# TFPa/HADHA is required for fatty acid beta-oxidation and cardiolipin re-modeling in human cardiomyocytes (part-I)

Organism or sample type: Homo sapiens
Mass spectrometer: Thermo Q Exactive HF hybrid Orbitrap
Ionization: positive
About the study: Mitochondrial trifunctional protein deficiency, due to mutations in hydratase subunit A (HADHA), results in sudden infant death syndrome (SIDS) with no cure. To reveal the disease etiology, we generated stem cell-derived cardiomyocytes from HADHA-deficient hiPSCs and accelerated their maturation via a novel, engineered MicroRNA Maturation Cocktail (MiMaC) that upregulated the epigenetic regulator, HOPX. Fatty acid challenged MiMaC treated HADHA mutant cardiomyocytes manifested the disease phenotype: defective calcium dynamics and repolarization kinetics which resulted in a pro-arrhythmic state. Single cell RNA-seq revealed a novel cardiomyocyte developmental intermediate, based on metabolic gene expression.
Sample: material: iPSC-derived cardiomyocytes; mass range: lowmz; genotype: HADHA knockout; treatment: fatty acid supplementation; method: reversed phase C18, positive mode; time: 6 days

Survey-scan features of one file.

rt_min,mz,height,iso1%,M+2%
12.40,218.0844,3.5e5,-,-
12.40,201.0581,2.5e5,-,-
12.40,465.3766,2.1e5,-,-
12.40,258.8180,1.9e5,-,-
12.40,501.4080,2.1e5,-,-
12.41,214.1053,5.0e5,-,-
12.41,214.1121,2.2e5,-,-
12.42,142.9964,2.0e5,-,-
12.43,210.0583,2.9e5,-,-
12.43,226.2119,2.2e5,-,-
12.43,487.3926,2.1e5,-,-
12.45,136.1121,2.1e5,-,-
12.45,213.1909,9.9e5,-,-
12.45,130.1532,4.0e5,-,-
12.45,214.1087,2.8e5,-,-
12.48,214.0739,5.4e5,-,-
12.48,279.1358,3.0e5,-,-
12.48,149.0139,2.7e5,-,-
12.48,382.2855,2.6e5,-,-
12.48,357.1471,2.3e5,-,-
12.48,151.0303,1.8e5,-,-
12.48,159.0110,1.7e6,-,-
12.48,464.3732,6.5e5,-,-
12.48,121.0285,6.0e5,-,-
12.48,750.5580,3.4e5,-,-
12.49,279.1410,7.8e5,-,-
12.49,450.3577,2.9e5,17,-
12.49,579.2922,2.1e5,-,-
12.50,381.2830,1.7e6,-,-
12.50,371.2403,3.8e5,-,-
12.50,146.1540,2.0e5,-,-
12.50,138.0914,2.9e5,-,-
12.50,506.4205,2.5e5,-,-
12.52,282.1676,2.3e5,-,-
12.54,214.0330,4.9e5,-,-
12.56,369.3516,4.6e5,-,-
12.56,213.2300,3.0e5,-,-
12.57,130.1533,3.8e5,-,-
12.57,281.8427,1.9e5,-,-
12.57,352.2482,2.4e6,-,-
